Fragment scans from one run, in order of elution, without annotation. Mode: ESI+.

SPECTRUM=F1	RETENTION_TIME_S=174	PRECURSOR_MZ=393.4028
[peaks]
182.022, 28
249.108, 27
251.106, 66
268.111, 100
269.113, 28
333.147, 22
373.268, 27
374.240, 23
376.264, 68
377.296, 26
$$$$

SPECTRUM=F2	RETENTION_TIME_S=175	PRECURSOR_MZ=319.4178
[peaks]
164.893, 14
169.001, 16
217.132, 19
231.015, 38
257.099, 13
267.003, 13
283.092, 45
287.991, 34
301.095, 100
301.932, 14
$$$$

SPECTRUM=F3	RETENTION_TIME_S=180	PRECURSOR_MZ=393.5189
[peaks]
197.022, 31
251.064, 30
267.100, 31
268.235, 100
269.198, 35
374.015, 30
374.931, 37
376.267, 90
377.010, 32
377.393, 58
$$$$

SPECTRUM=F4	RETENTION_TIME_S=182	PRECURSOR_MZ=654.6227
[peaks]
196.065, 100
210.085, 73
214.168, 98
441.111, 99
541.261, 60
577.016, 68
615.842, 59
616.867, 53
619.840, 52
635.329, 62
$$$$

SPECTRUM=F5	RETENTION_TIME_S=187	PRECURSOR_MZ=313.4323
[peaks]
109.068, 57
138.053, 27
143.022, 29
177.914, 26
181.209, 20
215.118, 20
227.080, 23
228.997, 18
295.207, 64
296.222, 100
$$$$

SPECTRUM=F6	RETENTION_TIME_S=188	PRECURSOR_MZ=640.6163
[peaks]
196.159, 100
197.143, 32
214.104, 48
427.264, 96
511.709, 33
524.741, 25
547.930, 65
550.194, 24
559.836, 24
615.365, 25
$$$$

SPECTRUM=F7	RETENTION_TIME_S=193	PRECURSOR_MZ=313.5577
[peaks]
121.047, 27
145.057, 15
151.045, 28
172.152, 27
227.928, 20
251.043, 31
294.835, 18
295.348, 31
296.370, 100
306.772, 25
$$$$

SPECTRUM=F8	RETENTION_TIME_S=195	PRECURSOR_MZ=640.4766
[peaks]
196.132, 100
214.019, 81
314.086, 24
427.255, 20
445.260, 22
574.242, 31
575.772, 21
582.929, 27
588.459, 21
612.303, 26
$$$$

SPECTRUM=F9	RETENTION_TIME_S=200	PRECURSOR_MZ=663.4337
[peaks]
495.174, 34
495.309, 13
496.191, 19
535.772, 16
549.237, 18
551.319, 100
600.273, 12
607.311, 72
608.391, 19
614.367, 10
$$$$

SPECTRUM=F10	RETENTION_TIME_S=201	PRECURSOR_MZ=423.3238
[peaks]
257.179, 41
294.122, 100
315.897, 55
323.334, 44
333.782, 52
336.244, 87
337.278, 40
391.116, 38
404.679, 61
407.018, 61
$$$$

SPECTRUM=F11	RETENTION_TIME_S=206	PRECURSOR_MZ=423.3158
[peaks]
196.022, 33
314.053, 38
333.053, 44
334.209, 43
345.174, 100
362.387, 29
383.367, 40
403.338, 39
404.053, 39
405.114, 50
$$$$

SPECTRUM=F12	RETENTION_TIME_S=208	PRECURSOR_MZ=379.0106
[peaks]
121.097, 33
159.000, 36
171.131, 77
226.897, 48
239.032, 33
247.053, 40
251.110, 100
253.044, 34
334.165, 33
361.209, 30
$$$$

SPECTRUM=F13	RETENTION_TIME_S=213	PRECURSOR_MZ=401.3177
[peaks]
133.086, 93
145.143, 75
189.033, 76
207.104, 39
252.755, 58
295.115, 74
313.022, 35
357.126, 100
358.089, 43
384.132, 40
$$$$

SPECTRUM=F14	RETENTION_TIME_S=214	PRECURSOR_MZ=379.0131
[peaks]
133.087, 34
158.964, 50
169.209, 57
251.174, 56
253.106, 100
254.100, 43
263.085, 34
291.053, 34
312.209, 39
363.318, 58
$$$$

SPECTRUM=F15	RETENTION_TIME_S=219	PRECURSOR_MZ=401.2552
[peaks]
133.075, 88
144.964, 57
176.867, 41
188.962, 45
195.069, 92
207.054, 53
215.161, 57
251.151, 56
357.229, 42
383.021, 100
$$$$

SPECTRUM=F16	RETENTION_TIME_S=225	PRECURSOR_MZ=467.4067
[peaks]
334.107, 100
335.296, 72
373.116, 48
409.025, 79
414.991, 54
415.717, 46
423.137, 92
423.729, 63
448.072, 83
449.193, 65
$$$$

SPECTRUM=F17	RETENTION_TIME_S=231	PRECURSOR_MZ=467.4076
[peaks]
290.928, 26
333.900, 36
336.170, 23
381.008, 32
405.359, 29
407.177, 33
423.177, 100
429.994, 25
448.100, 41
450.017, 35
$$$$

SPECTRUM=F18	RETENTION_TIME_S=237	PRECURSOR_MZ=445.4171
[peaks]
133.078, 100
145.069, 66
177.052, 66
189.031, 36
251.074, 54
295.085, 42
339.177, 44
357.139, 45
383.184, 31
401.169, 81
$$$$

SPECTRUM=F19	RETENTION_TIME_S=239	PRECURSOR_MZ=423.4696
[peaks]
213.138, 53
287.928, 71
292.836, 60
305.022, 55
346.804, 57
378.931, 67
380.991, 50
389.360, 100
404.923, 51
405.116, 59
$$$$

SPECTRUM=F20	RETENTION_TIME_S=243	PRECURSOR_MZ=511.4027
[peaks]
332.959, 23
361.153, 32
421.102, 21
421.245, 18
423.162, 25
449.230, 27
467.177, 100
468.191, 19
475.068, 20
493.232, 60
$$$$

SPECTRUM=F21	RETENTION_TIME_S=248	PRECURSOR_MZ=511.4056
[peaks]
171.087, 7
249.022, 8
273.135, 15
316.964, 13
379.137, 8
423.156, 23
449.226, 20
467.253, 100
468.181, 13
492.200, 22
$$$$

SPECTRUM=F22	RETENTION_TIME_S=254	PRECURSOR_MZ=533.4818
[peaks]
177.069, 52
189.074, 39
215.123, 49
221.090, 43
239.075, 52
295.087, 51
383.235, 31
427.172, 38
445.187, 100
489.214, 81
$$$$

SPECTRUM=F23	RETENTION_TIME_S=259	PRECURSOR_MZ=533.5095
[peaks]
177.049, 100
189.064, 55
239.057, 74
251.116, 46
283.128, 76
295.121, 79
339.113, 86
445.241, 57
489.246, 74
515.134, 63
$$$$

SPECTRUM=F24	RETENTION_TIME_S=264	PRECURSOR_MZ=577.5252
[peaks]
177.150, 100
215.041, 95
232.983, 36
283.233, 51
313.209, 43
327.033, 36
383.137, 69
427.259, 63
489.241, 45
533.175, 75
$$$$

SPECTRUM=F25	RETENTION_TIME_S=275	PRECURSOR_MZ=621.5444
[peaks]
177.059, 43
239.125, 68
283.079, 84
327.160, 97
427.204, 45
489.175, 88
533.276, 88
577.242, 61
578.158, 36
601.951, 100
$$$$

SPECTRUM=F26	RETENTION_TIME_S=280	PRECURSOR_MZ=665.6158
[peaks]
214.992, 62
283.115, 51
383.121, 55
427.232, 100
529.053, 47
533.246, 48
577.260, 67
608.260, 66
620.227, 55
621.275, 91
$$$$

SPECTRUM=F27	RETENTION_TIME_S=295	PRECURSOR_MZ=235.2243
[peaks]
119.022, 7
138.084, 5
175.866, 4
177.063, 10
189.209, 5
191.043, 100
203.166, 6
205.171, 6
215.058, 15
217.063, 16
$$$$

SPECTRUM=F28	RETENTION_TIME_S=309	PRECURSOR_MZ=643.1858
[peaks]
196.126, 75
528.169, 72
556.180, 61
581.026, 62
582.120, 64
599.235, 100
624.068, 95
624.328, 97
624.999, 86
626.050, 72
$$$$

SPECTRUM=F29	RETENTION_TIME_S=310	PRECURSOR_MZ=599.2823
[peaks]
384.241, 49
423.125, 60
497.085, 46
537.244, 70
563.137, 62
563.954, 49
579.922, 100
580.906, 47
581.228, 90
583.962, 70
$$$$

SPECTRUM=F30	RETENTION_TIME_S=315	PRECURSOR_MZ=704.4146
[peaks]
493.067, 7
511.065, 3
513.088, 15
514.005, 5
529.059, 97
530.069, 36
531.048, 100
532.056, 32
533.053, 5
$$$$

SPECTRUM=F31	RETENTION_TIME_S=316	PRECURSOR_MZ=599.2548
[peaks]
322.240, 16
552.036, 27
555.107, 19
556.065, 34
579.938, 26
581.215, 19
581.970, 20
582.291, 19
583.231, 16
599.251, 100
$$$$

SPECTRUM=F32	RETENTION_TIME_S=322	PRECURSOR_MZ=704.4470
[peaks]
493.020, 6
513.091, 10
529.026, 89
530.015, 29
531.059, 100
532.107, 33
670.195, 4
685.129, 4
686.079, 5
686.994, 6
$$$$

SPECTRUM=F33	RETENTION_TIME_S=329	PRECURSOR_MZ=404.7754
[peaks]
247.112, 100
248.098, 13
251.125, 9
263.080, 7
265.116, 22
357.171, 12
359.181, 13
385.125, 11
387.171, 69
388.165, 16
$$$$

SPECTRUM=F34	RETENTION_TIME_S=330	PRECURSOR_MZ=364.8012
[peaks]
187.210, 6
189.134, 8
293.074, 6
311.120, 20
327.154, 14
329.146, 57
330.184, 7
345.159, 35
347.154, 100
348.142, 9
$$$$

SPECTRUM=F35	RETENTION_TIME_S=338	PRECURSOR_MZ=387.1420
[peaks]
247.111, 100
248.144, 15
367.060, 3
369.145, 20
370.104, 5
$$$$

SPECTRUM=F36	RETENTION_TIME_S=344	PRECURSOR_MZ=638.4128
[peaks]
477.992, 12
522.996, 7
540.040, 9
541.009, 7
558.002, 21
559.038, 14
601.952, 27
603.011, 13
619.990, 100
620.966, 25
$$$$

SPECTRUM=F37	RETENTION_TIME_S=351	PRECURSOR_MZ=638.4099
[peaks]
504.079, 6
540.046, 8
558.044, 24
559.024, 9
601.978, 16
603.040, 8
620.026, 100
621.052, 42
621.284, 11
622.046, 7
$$$$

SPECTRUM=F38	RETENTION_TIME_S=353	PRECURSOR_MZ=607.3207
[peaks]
314.980, 100
316.063, 21
369.165, 24
511.093, 45
547.076, 32
565.024, 27
573.053, 22
588.008, 39
589.098, 55
590.998, 89
$$$$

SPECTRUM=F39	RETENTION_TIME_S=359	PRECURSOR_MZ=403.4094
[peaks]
249.091, 100
250.110, 12
263.143, 19
345.094, 6
357.172, 96
358.178, 23
359.149, 6
385.148, 35
386.114, 10
387.169, 9
$$$$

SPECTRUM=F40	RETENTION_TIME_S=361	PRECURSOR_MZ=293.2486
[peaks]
229.024, 4
239.046, 11
247.109, 6
257.021, 98
258.043, 5
274.998, 100
276.006, 6
$$$$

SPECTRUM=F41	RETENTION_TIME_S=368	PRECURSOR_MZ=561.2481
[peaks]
325.025, 54
453.107, 25
471.016, 24
481.009, 24
496.977, 36
498.071, 14
499.022, 33
515.038, 67
516.119, 14
542.969, 100
$$$$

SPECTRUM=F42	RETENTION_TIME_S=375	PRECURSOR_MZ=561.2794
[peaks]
324.964, 60
453.072, 21
471.014, 14
481.095, 14
497.036, 40
499.075, 44
515.049, 59
516.068, 21
543.017, 100
544.044, 37
$$$$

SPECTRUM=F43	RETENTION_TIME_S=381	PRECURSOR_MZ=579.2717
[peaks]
445.044, 6
471.076, 14
473.160, 11
486.990, 6
488.024, 5
515.029, 11
517.081, 10
532.999, 100
534.002, 35
561.010, 12
$$$$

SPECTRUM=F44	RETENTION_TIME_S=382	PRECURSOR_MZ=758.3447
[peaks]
686.010, 25
686.960, 17
704.028, 17
704.987, 11
720.058, 11
722.009, 100
723.005, 42
738.015, 11
740.019, 40
741.045, 23
$$$$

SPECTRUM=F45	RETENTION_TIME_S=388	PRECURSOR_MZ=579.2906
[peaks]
471.064, 17
473.071, 12
487.073, 11
515.035, 11
517.033, 15
532.998, 100
533.990, 23
543.016, 14
560.069, 9
561.021, 24
$$$$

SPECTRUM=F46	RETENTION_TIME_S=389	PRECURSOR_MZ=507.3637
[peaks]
447.074, 17
448.076, 5
463.059, 100
464.060, 32
465.040, 6
471.206, 4
488.194, 4
489.115, 40
490.150, 11
491.047, 10
$$$$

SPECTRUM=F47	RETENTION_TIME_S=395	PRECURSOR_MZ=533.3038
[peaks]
284.971, 49
286.030, 11
453.065, 54
454.078, 12
471.052, 55
489.071, 33
497.039, 86
498.009, 25
515.021, 100
516.043, 25
$$$$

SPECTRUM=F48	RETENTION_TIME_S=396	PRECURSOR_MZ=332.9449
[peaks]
143.080, 9
271.011, 12
275.991, 7
277.162, 13
285.154, 14
288.921, 30
301.107, 8
305.015, 21
313.189, 100
314.105, 20
$$$$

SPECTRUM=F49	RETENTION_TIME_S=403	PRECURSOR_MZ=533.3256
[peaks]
284.978, 39
453.028, 35
469.027, 12
471.074, 37
472.066, 15
489.052, 35
497.031, 74
498.009, 25
515.028, 100
516.025, 29
$$$$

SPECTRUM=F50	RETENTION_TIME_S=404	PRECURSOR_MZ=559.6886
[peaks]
497.060, 21
501.042, 19
514.033, 13
515.062, 52
517.019, 32
525.011, 36
529.082, 12
541.041, 100
542.066, 34
543.000, 75
$$$$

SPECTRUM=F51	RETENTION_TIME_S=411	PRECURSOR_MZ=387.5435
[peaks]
162.959, 5
229.124, 100
230.109, 14
247.112, 17
369.183, 34
370.190, 5
371.187, 6
$$$$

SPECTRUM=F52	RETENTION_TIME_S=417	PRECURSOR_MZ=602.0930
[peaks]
466.134, 26
558.938, 64
559.923, 54
572.931, 100
573.934, 46
582.981, 42
583.933, 19
584.993, 37
599.919, 20
600.218, 84
$$$$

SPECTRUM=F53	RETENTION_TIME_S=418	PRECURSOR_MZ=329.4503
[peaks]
145.121, 14
147.112, 12
187.156, 22
189.144, 17
201.112, 17
255.109, 12
273.097, 14
293.159, 47
311.144, 100
312.134, 15
$$$$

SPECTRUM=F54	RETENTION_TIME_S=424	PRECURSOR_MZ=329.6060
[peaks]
187.184, 23
189.154, 18
201.101, 9
251.067, 10
255.126, 10
269.153, 10
273.090, 17
293.155, 53
311.113, 100
312.174, 20
$$$$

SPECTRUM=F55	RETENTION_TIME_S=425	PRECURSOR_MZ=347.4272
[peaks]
147.105, 4
187.109, 6
189.109, 5
201.152, 4
221.126, 5
293.118, 6
311.151, 19
312.267, 5
329.165, 100
330.130, 21
$$$$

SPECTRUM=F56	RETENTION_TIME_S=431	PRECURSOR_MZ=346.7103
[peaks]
217.143, 7
287.143, 61
288.139, 14
291.127, 8
299.170, 10
309.152, 29
310.181, 6
327.169, 100
328.168, 18
329.141, 17
$$$$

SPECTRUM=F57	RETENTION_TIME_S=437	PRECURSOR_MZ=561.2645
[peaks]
203.066, 16
341.011, 46
497.041, 48
501.068, 30
515.031, 96
516.047, 26
525.026, 100
526.022, 38
543.017, 82
544.027, 18
$$$$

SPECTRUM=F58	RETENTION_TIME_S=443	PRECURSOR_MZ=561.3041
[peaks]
340.992, 58
497.041, 38
499.020, 18
501.037, 29
515.032, 100
516.037, 31
525.010, 96
526.030, 36
543.014, 83
543.975, 35
$$$$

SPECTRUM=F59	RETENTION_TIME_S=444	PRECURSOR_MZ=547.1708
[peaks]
217.021, 13
229.111, 4
256.977, 5
273.035, 29
274.042, 6
275.028, 100
276.029, 13
461.028, 12
497.985, 9
529.003, 7
$$$$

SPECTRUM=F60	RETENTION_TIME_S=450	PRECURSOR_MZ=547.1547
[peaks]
205.089, 22
273.036, 40
275.023, 46
287.036, 23
314.987, 21
485.054, 28
501.051, 46
511.020, 29
529.009, 100
530.050, 35
$$$$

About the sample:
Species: Fungi
Acquired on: amaZon X
Preparation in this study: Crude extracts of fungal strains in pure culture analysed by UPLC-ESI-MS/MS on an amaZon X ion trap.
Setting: root endosphere isolate
Method: UPLC-ESI-MS/MS, amaZon X
Material: crude extract of pure fungal culture
Dataset: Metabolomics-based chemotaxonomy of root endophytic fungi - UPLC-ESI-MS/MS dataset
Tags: Endophytes, Fungi
